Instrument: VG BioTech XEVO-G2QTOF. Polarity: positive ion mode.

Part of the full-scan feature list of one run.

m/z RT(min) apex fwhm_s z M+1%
398.718 4.36 7.7e2 1 2 29
158.002 4.36 4.0e2 3 - -
406.195 4.36 6.1e2 3 - -
325.670 4.36 3.3e2 1 - -
145.050 4.37 3.3e2 1 - -
163.060 4.37 3.2e2 1 - -
171.990 4.37 3.2e2 1 - -
597.423 4.37 6.7e2 2 1 35
595.386 4.37 5.5e2 3 - -
406.697 4.37 4.8e2 3 2 61
163.040 4.37 3.6e2 4 - -
406.693 4.37 7.0e2 2 2 42
137.095 4.37 7.2e2 3 - -
192.147 4.37 5.4e2 3 - -
371.211 4.37 4.8e2 2 - -
371.196 4.37 3.8e2 1 - -
325.165 4.37 3.6e2 2 - -
761.470 4.38 4.9e2 1 - -
406.191 4.38 6.7e2 3 - -
390.731 4.38 5.5e2 2 - -
597.411 4.38 4.8e2 1 - -
186.956 4.38 4.3e2 3 - -
409.159 4.38 4.4e2 1 - -
399.221 4.38 4.0e2 1 - -
266.147 4.38 3.1e2 1 - -
436.365 4.39 7.0e2 1 - -
595.396 4.39 3.5e2 0 - -
158.002 4.39 4.0e2 1 - -
409.166 4.39 3.5e2 1 - -
595.375 4.39 3.1e2 1 - -
112.018 4.40 4.6e2 1 - -
390.728 4.40 3.1e2 1 - -
163.040 4.40 3.5e2 1 - -
728.444 4.41 3.4e2 1 - -
728.460 4.41 3.2e2 1 1 42
479.121 4.42 8.0e2 2 - -
650.213 4.42 3.7e2 2 - -
870.503 4.42 3.5e2 2 - -
130.966 4.42 6.8e2 6 - -
871.517 4.42 3.4e2 1 - -
186.956 4.42 5.1e2 3 - -
870.539 4.42 4.3e2 1 - -
169.977 4.42 4.6e2 4 - -
141.094 4.42 3.8e2 1 - -
130.969 4.43 3.6e2 1 - -
141.091 4.43 6.1e2 3 1 8
609.157 4.43 4.7e2 1 - -
371.207 4.43 4.0e2 1 - -
186.953 4.43 3.2e2 1 - -
171.991 4.43 3.2e2 0 - -
870.521 4.44 4.5e2 1 - -
210.159 4.44 4.4e2 1 - -
759.476 4.44 7.5e2 1 - -
649.231 4.44 5.3e2 1 - -
920.475 4.44 5.9e2 1 - -
409.163 4.45 3.2e2 1 - -
609.176 4.45 5.5e2 1 - -
596.395 4.45 3.2e2 1 - -
756.455 4.46 3.6e2 1 - -
944.430 4.46 3.2e2 1 - -
486.198 4.46 5.8e2 1 2 46
485.701 4.46 5.0e2 1 - -
487.212 4.46 3.9e2 2 - -
609.158 4.47 7.0e2 1 - -
431.318 4.47 6.1e2 2 1 25
596.413 4.47 8.2e2 0 - -
158.003 4.47 4.8e2 3 - -
485.691 4.48 4.1e2 2 - -
404.672 4.48 7.5e2 3 - -
141.089 4.48 4.3e2 1 - -
431.314 4.48 3.9e2 1 1 41
130.966 4.48 5.6e2 2 - -
141.091 4.49 3.7e2 3 - -
756.435 4.49 6.4e2 1 - -
149.045 4.49 3.9e2 1 - -
631.192 4.49 3.4e2 1 - -
209.158 4.50 5.3e2 1 - -
186.957 4.50 4.0e2 2 - -
598.428 4.50 3.5e2 1 - -
271.058 4.50 3.5e2 1 - -
449.106 4.50 3.6e2 1 - -
618.235 4.50 3.2e2 1 - -
835.270 4.50 3.1e2 2 - -
744.480 4.51 7.6e2 3 1 28
158.001 4.52 3.7e2 3 - -
598.416 4.52 4.2e2 2 1 16
134.106 4.52 3.8e2 3 - -
487.208 4.53 6.3e2 2 - -
371.212 4.53 5.3e2 2 - -
488.209 4.53 3.4e2 1 2 81
416.263 4.53 8.2e2 2 - -
173.132 4.53 3.6e2 1 - -
371.198 4.53 3.5e2 2 - -
406.675 4.53 3.3e2 1 - -
410.172 4.53 3.3e2 0 - -
407.184 4.53 5.2e2 2 - -
946.449 4.53 3.9e2 1 - -
210.159 4.53 3.3e2 0 - -
497.217 4.53 3.2e2 1 - -
406.682 4.54 3.3e2 1 - -
488.721 4.54 3.3e2 1 - -
433.332 4.54 5.1e2 1 - -
759.448 4.54 4.4e2 2 - -
945.947 4.54 3.4e2 2 - -
755.432 4.54 3.3e2 0 - -
211.169 4.54 6.0e2 1 - -
371.205 4.54 5.1e2 1 - -
130.968 4.54 4.4e2 1 - -
407.189 4.54 3.4e2 1 - -
1379.220 4.54 4.0e2 1 1 37
923.502 4.54 5.2e2 1 - -
486.710 4.54 4.5e2 1 - -
497.221 4.54 3.2e2 1 2 62
1378.741 4.54 3.1e2 1 2 135
127.038 4.54 3.1e2 3 - -
488.215 4.55 6.4e2 1 - -
409.166 4.55 7.8e2 0 - -
433.333 4.56 4.3e2 1 - -
406.682 4.56 4.2e2 1 - -
594.382 4.56 3.3e2 1 - -
922.525 4.56 4.5e2 1 - -
209.148 4.56 3.9e2 1 - -
209.157 4.56 6.2e2 1 - -
743.498 4.56 3.8e2 1 - -
487.208 4.56 3.7e2 2 2 62
112.019 4.56 4.8e2 1 - -
742.485 4.57 6.2e2 1 - -
186.954 4.57 4.3e2 1 - -
918.481 4.57 3.8e2 2 - -
835.279 4.58 3.6e2 2 - -
406.179 4.58 5.8e2 2 - -
535.122 4.58 3.2e2 1 - -
835.262 4.58 3.2e2 2 - -
464.123 4.58 3.1e2 2 - -
678.247 4.58 5.5e2 1 - -
287.057 4.58 3.1e2 2 - -
159.065 4.58 7.9e2 3 - -
580.424 4.58 7.9e2 3 - -
597.415 4.58 4.0e2 0 - -
169.978 4.59 4.6e2 2 - -
535.110 4.59 6.2e2 1 - -
678.237 4.59 3.8e2 1 - -
163.037 4.59 3.2e2 1 - -
678.252 4.59 5.1e2 1 - -
873.541 4.60 4.9e2 1 - -
418.372 4.60 3.6e2 1 - -
153.127 4.60 3.1e2 4 - -
872.520 4.60 3.7e2 2 1 89
872.548 4.60 6.1e2 1 - -
636.251 4.60 4.1e2 1 - -
835.263 4.60 3.1e2 1 - -
872.538 4.60 8.3e2 3 - -
834.286 4.60 7.6e2 1 1 41
889.475 4.61 3.1e2 1 - -
128.950 4.61 4.7e2 4 - -
535.118 4.61 3.4e2 1 - -
186.958 4.61 3.5e2 2 - -
593.371 4.62 5.3e2 2 - -
186.955 4.62 5.2e2 1 - -
917.464 4.62 4.3e2 2 1 38
431.317 4.63 3.9e2 1 - -
158.006 4.63 3.4e2 1 - -
596.382 4.64 5.6e2 1 - -
920.501 4.64 8.0e2 2 - -
119.086 4.64 4.4e2 2 - -
236.144 4.64 3.1e2 3 - -
110.020 4.64 7.4e2 10 - -
777.263 4.64 4.1e2 1 - -
634.215 4.65 5.0e2 1 1 26
650.204 4.65 4.7e2 1 - -
921.487 4.65 3.2e2 2 - -
449.108 4.66 5.0e2 1 - -
433.229 4.66 3.5e2 1 - -
277.630 4.66 4.6e2 1 - -
596.404 4.66 5.4e2 1 - -
777.240 4.66 4.0e2 1 - -
112.018 4.66 4.5e2 3 - -
191.142 4.66 3.8e2 4 - -
631.201 4.67 8.9e2 3 - -
554.255 4.67 3.5e2 1 1 40
572.269 4.67 8.6e2 2 1 40
277.634 4.67 4.4e2 2 - -
449.110 4.67 4.3e2 3 1 47
596.391 4.67 6.0e2 2 - -
918.501 4.67 5.0e2 2 - -
651.221 4.67 3.8e2 2 - -
590.277 4.67 3.1e2 3 - -
920.476 4.68 3.6e2 3 - -
433.343 4.68 4.8e2 2 - -
726.483 4.68 3.5e2 1 - -
650.231 4.68 6.5e2 1 - -
169.977 4.68 4.5e2 5 - -
433.243 4.68 3.5e2 2 - -
920.516 4.68 4.2e2 3 - -
742.468 4.68 4.5e2 3 1 49
662.238 4.71 5.2e2 3 - -
662.251 4.71 5.3e2 3 - -
565.210 4.72 6.5e2 2 1 42
819.279 4.72 3.4e2 1 - -
834.271 4.73 5.8e2 3 1 42
818.286 4.73 7.9e2 1 - -
186.957 4.74 4.8e2 3 - -
457.212 4.74 3.2e2 2 - -
171.994 4.74 3.2e2 3 - -
130.966 4.74 5.8e2 9 - -
690.225 4.74 3.3e2 1 - -
919.482 4.75 6.0e2 0 - -
631.199 4.75 4.8e2 1 - -
163.038 4.75 3.4e2 2 - -
632.217 4.75 9.1e2 4 1 31
565.213 4.75 3.1e2 1 1 57
191.146 4.76 3.2e2 1 - -
163.042 4.76 3.1e2 1 - -
595.388 4.77 5.8e2 1 - -
650.205 4.78 5.6e2 1 - -
169.978 4.78 4.1e2 1 - -
650.216 4.78 7.4e2 3 - -
919.495 4.79 5.0e2 2 - -
285.632 4.79 3.1e2 1 - -
570.250 4.79 4.0e2 1 - -
834.286 4.79 3.9e2 1 - -
661.238 4.80 3.1e2 1 - -
595.388 4.80 3.4e2 1 - -
169.975 4.80 3.6e2 1 - -
509.180 4.80 4.4e2 1 - -
663.250 4.81 4.7e2 1 - -
761.246 4.81 4.5e2 1 - -
572.269 4.81 3.2e2 3 - -
128.952 4.81 4.7e2 3 - -
527.187 4.81 4.0e2 1 - -
835.296 4.81 3.1e2 1 - -
777.252 4.82 3.1e2 1 - -
818.293 4.82 7.5e2 1 - -
835.278 4.82 3.8e2 3 - -
761.262 4.82 6.0e2 2 1 48
595.381 4.82 4.2e2 2 - -
834.277 4.83 9.0e2 3 - -
819.271 4.83 3.2e2 1 - -
607.152 4.83 3.2e2 1 1 33
128.947 4.83 3.1e2 1 - -
169.977 4.83 4.0e2 3 - -
834.268 4.84 6.7e2 1 - -
690.225 4.84 4.9e2 3 1 31
562.408 4.85 3.4e2 1 - -
662.258 4.85 3.1e2 1 - -
158.002 4.85 5.4e2 3 - -
592.289 4.85 4.1e2 1 - -
818.279 4.85 7.8e2 1 - -
818.289 4.86 7.5e2 1 - -
153.128 4.86 3.6e2 1 - -
741.437 4.87 7.0e2 1 - -
579.374 4.87 3.6e2 1 - -
758.482 4.87 3.3e2 0 - -
592.295 4.88 6.8e2 2 - -
777.254 4.88 5.2e2 1 1 72
742.457 4.88 4.0e2 2 - -
553.253 4.88 4.5e2 1 - -
1181.588 4.89 5.7e2 1 1 48
130.967 4.89 5.6e2 2 - -
1065.552 4.89 3.6e2 1 - -
594.408 4.89 3.4e2 1 - -
592.288 4.89 4.6e2 1 - -
742.451 4.89 5.4e2 1 - -
112.018 4.89 5.6e2 2 - -
553.238 4.89 3.2e2 1 1 53
650.201 4.90 3.5e2 2 - -
1181.608 4.90 4.7e2 1 - -
740.442 4.90 3.3e2 1 - -
397.709 4.90 5.0e2 2 - -
740.416 4.91 4.6e2 2 - -
649.201 4.91 3.2e2 0 - -
577.376 4.91 7.0e2 4 - -
483.203 4.91 4.8e2 1 - -
758.469 4.91 4.7e2 1 - -
511.211 4.91 4.6e2 1 - -
607.148 4.92 3.2e2 1 - -
457.218 4.92 3.1e2 1 - -
158.007 4.92 3.3e2 1 - -
434.358 4.92 3.9e2 1 - -
648.221 4.93 5.4e2 1 - -
439.195 4.93 3.4e2 1 - -
740.445 4.93 3.1e2 1 - -
191.143 4.93 6.3e2 3 - -
213.149 4.93 4.5e2 1 - -
457.211 4.93 3.5e2 1 - -
509.186 4.94 4.2e2 2 - -
580.396 4.94 8.4e2 1 - -
186.956 4.95 4.8e2 6 - -
509.178 4.95 3.6e2 2 - -
743.451 4.95 7.5e2 3 1 19
1198.620 4.95 5.0e2 1 - -
1199.589 4.95 3.4e2 1 - -
625.756 4.95 3.4e2 2 - -
626.260 4.96 4.5e2 1 2 56
169.981 4.96 3.8e2 1 - -
625.743 4.96 3.2e2 1 - -
295.101 4.96 4.3e2 2 - -
648.208 4.96 3.4e2 1 - -
169.978 4.97 4.7e2 1 - -
627.261 4.97 3.6e2 1 - -
1036.570 4.97 5.2e2 1 - -
1198.583 4.97 5.0e2 1 1 48
903.518 4.97 3.3e2 1 - -
158.003 4.98 5.3e2 2 - -
901.467 4.98 4.6e2 1 - -
621.270 4.98 6.4e2 1 - -
739.424 4.99 8.0e2 3 - -
1037.538 5.00 3.6e2 2 - -
739.436 5.00 6.0e2 2 - -
1036.537 5.00 8.2e2 1 - -
128.951 5.00 4.9e2 4 - -
740.435 5.01 3.7e2 1 - -
416.351 5.01 5.9e2 2 - -
742.439 5.01 7.2e2 1 - -
1049.545 5.01 5.3e2 1 1 46
627.177 5.02 6.6e2 2 - -
130.966 5.02 5.1e2 4 - -
609.169 5.02 3.6e2 1 - -
904.477 5.02 3.9e2 1 - -
112.018 5.03 6.4e2 1 - -
577.376 5.03 6.7e2 2 - -
416.356 5.03 3.7e2 1 1 27
906.509 5.03 3.2e2 1 - -
1035.527 5.03 3.1e2 1 - -
560.394 5.04 3.8e2 2 - -
171.994 5.04 3.3e2 1 - -
581.399 5.04 4.6e2 1 - -
627.167 5.04 3.4e2 1 - -
743.454 5.05 5.1e2 2 - -
607.144 5.05 3.6e2 1 - -
130.966 5.05 4.4e2 2 - -
479.210 5.05 3.1e2 1 - -
415.316 5.05 4.2e2 1 - -
604.253 5.05 3.9e2 1 - -
581.410 5.06 3.2e2 1 - -
725.370 5.07 3.0e2 1 - -
627.189 5.07 3.3e2 2 1 43
416.324 5.07 3.2e2 2 - -
287.645 5.07 3.2e2 2 - -
163.036 5.08 3.6e2 2 - -
581.391 5.08 3.6e2 0 - -
739.437 5.09 3.6e2 2 - -
594.303 5.09 8.2e2 0 - -
545.201 5.09 7.8e2 2 1 27
749.294 5.09 4.2e2 1 - -
551.234 5.09 3.9e2 1 - -
634.228 5.09 3.4e2 0 - -
128.947 5.09 3.3e2 1 - -
725.376 5.10 6.3e2 1 - -
547.201 5.10 3.4e2 2 - -
741.428 5.10 8.7e2 1 1 44
763.136 5.10 3.6e2 2 - -
191.144 5.11 3.8e2 1 - -
627.159 5.11 3.6e2 1 - -
609.140 5.11 4.6e2 1 - -
595.188 5.12 7.9e2 2 1 37
593.293 5.12 7.4e2 1 - -
626.171 5.12 6.8e2 1 - -
615.199 5.12 4.3e2 1 - -
609.159 5.12 7.7e2 1 1 33
637.172 5.12 5.1e2 1 - -
254.155 5.12 4.6e2 2 - -
741.427 5.12 4.2e2 2 - -
545.209 5.13 4.7e2 1 - -
904.498 5.13 3.7e2 1 - -
592.305 5.13 5.7e2 1 - -
539.200 5.13 3.2e2 2 1 53
396.219 5.13 3.1e2 2 - -
511.195 5.13 5.7e2 1 - -
497.213 5.13 5.4e2 1 - -
904.513 5.14 3.4e2 1 - -
562.420 5.14 4.9e2 1 - -
592.291 5.14 4.6e2 1 - -
254.150 5.14 4.0e2 1 - -
549.224 5.15 4.9e2 3 - -
588.242 5.15 3.5e2 1 - -
742.449 5.15 3.2e2 1 - -
539.209 5.15 5.2e2 1 - -
615.202 5.15 4.9e2 2 - -
463.177 5.15 3.6e2 1 - -
128.950 5.15 3.2e2 1 - -
569.230 5.15 6.8e2 2 - -
587.222 5.15 5.0e2 1 - -
643.193 5.15 3.6e2 1 - -
501.201 5.16 3.7e2 1 - -
590.130 5.16 4.8e2 1 - -
512.196 5.16 3.5e2 1 - -
903.497 5.16 4.5e2 4 - -
885.492 5.16 4.1e2 2 1 44
333.095 5.16 3.7e2 1 - -
527.183 5.17 5.4e2 1 - -
1116.321 5.17 6.2e2 1 1 37
885.476 5.17 4.5e2 2 1 53
651.190 5.17 3.2e2 1 - -
663.115 5.17 6.6e2 1 - -
643.184 5.17 4.3e2 1 - -
1115.313 5.17 5.3e2 2 - -
550.213 5.17 5.8e2 5 - -
463.173 5.17 4.9e2 2 - -
904.494 5.17 3.0e2 2 - -
